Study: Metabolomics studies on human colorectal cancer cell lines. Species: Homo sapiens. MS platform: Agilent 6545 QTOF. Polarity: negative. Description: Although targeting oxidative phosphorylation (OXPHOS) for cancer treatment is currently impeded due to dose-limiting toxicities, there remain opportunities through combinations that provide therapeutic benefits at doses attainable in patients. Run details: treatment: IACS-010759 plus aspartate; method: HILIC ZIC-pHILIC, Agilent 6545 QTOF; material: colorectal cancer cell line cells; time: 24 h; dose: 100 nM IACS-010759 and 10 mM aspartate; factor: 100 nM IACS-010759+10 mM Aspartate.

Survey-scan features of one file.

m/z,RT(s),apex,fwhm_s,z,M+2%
325.046,772,2.3e3,73,-,-
188.035,773,7.7e3,150,-,-
113.074,773,6.9e3,36,-,-
158.054,774,4.6e3,27,-,-
319.098,774,2.8e3,10,-,-
149.047,775,4.8e3,20,-,-
494.994,775,4.4e3,7,-,-
293.114,775,2.4e3,24,-,-
96.979,776,4.4e3,30,-,-
150.040,776,3.4e3,19,-,-
322.009,776,9.7e3,19,-,-
311.188,776,2.4e3,27,-,-
331.023,777,2.6e3,5,-,-
225.083,778,2.4e3,11,-,-
374.114,778,2.5e3,18,-,-
204.103,778,2.2e3,27,-,-
232.943,779,3.7e3,30,-,-
562.900,780,4.8e3,5,-,-
204.086,780,4.5e3,24,-,-
326.051,780,4.0e3,51,-,-
225.064,782,4.8e3,26,-,-
418.099,782,5.6e3,37,-,-
155.045,782,3.2e3,24,-,-
225.080,782,2.2e3,5,-,-
560.900,784,9.0e3,7,-,-
96.978,784,4.6e3,7,-,-
373.104,784,2.5e3,16,-,-
377.047,784,2.5e3,22,-,-
326.031,785,6.9e3,138,-,-
444.995,785,3.6e3,10,-,-
128.080,785,2.7e3,16,-,-
508.060,786,2.2e3,22,-,-
235.007,786,5.4e3,307,-,-
435.105,787,6.0e3,8,-,-
342.046,788,2.2e3,41,-,-
603.987,788,2.2e3,3,-,-
113.036,788,6.7e3,20,-,-
373.086,788,4.0e3,11,-,-
187.097,788,3.3e3,18,-,-
344.040,789,3.2e3,60,-,-
215.091,790,2.2e3,50,-,-
99.925,790,2.4e3,9,-,-
231.105,791,4.4e3,20,-,-
784.148,791,3.0e3,18,1,-
151.041,792,1.1e4,22,-,-
313.951,792,2.9e3,27,-,-
295.002,792,2.3e3,22,-,-
394.998,793,5.2e3,22,-,-
231.087,794,9.2e3,22,-,-
156.946,794,2.2e3,23,-,-
337.926,795,9.6e3,70,-,-
365.998,795,3.8e3,18,-,-
353.100,796,2.3e3,26,-,-
494.993,797,4.1e3,17,-,-
281.002,797,4.6e3,68,-,-
96.990,797,2.9e3,4,-,-
132.923,798,6.7e3,71,-,-
108.020,798,2.5e3,28,-,-
373.104,798,2.4e3,17,-,-
81.046,799,3.0e3,31,-,-
120.053,801,4.9e3,4,-,-
174.957,801,4.3e3,36,-,-
420.854,801,2.3e3,60,-,-
173.054,802,2.3e3,12,-,-
444.995,803,4.1e3,24,-,-
127.948,803,2.8e3,73,-,-
1007.001,803,2.5e3,87,-,-
1047.905,805,3.2e3,76,-,-
325.204,805,2.8e3,49,-,-
139.018,806,2.4e3,8,-,-
154.053,806,2.3e3,49,-,-
120.053,807,5.4e3,17,-,-
325.184,808,5.9e3,116,-,-
326.051,808,3.8e3,11,-,-
204.913,808,3.6e3,127,-,-
96.991,808,3.2e3,9,-,-
1005.010,808,2.5e3,308,-,-
326.032,809,7.2e3,34,-,-
179.051,809,6.0e3,21,-,-
477.729,809,2.4e3,66,3,-
325.538,809,2.2e3,22,-,-
394.998,810,4.8e3,39,-,-
258.940,810,3.3e3,131,-,-
419.079,811,2.8e3,78,-,-
143.049,812,3.7e3,35,-,-
143.035,813,7.2e3,34,-,-
188.092,813,2.5e3,21,-,-
352.097,813,9.5e3,81,-,-
135.045,813,4.3e3,24,-,-
99.045,813,3.9e3,30,-,-
235.025,814,2.9e3,91,-,-
180.036,815,2.9e3,28,-,-
189.047,815,2.2e3,7,-,-
483.732,818,2.8e3,7,-,-
174.971,818,2.7e3,16,-,-
204.088,820,3.1e3,20,-,-
320.895,820,2.8e3,110,-,-
232.943,821,5.5e3,59,-,-
173.098,822,4.6e3,16,-,-
300.041,822,3.8e3,16,-,-
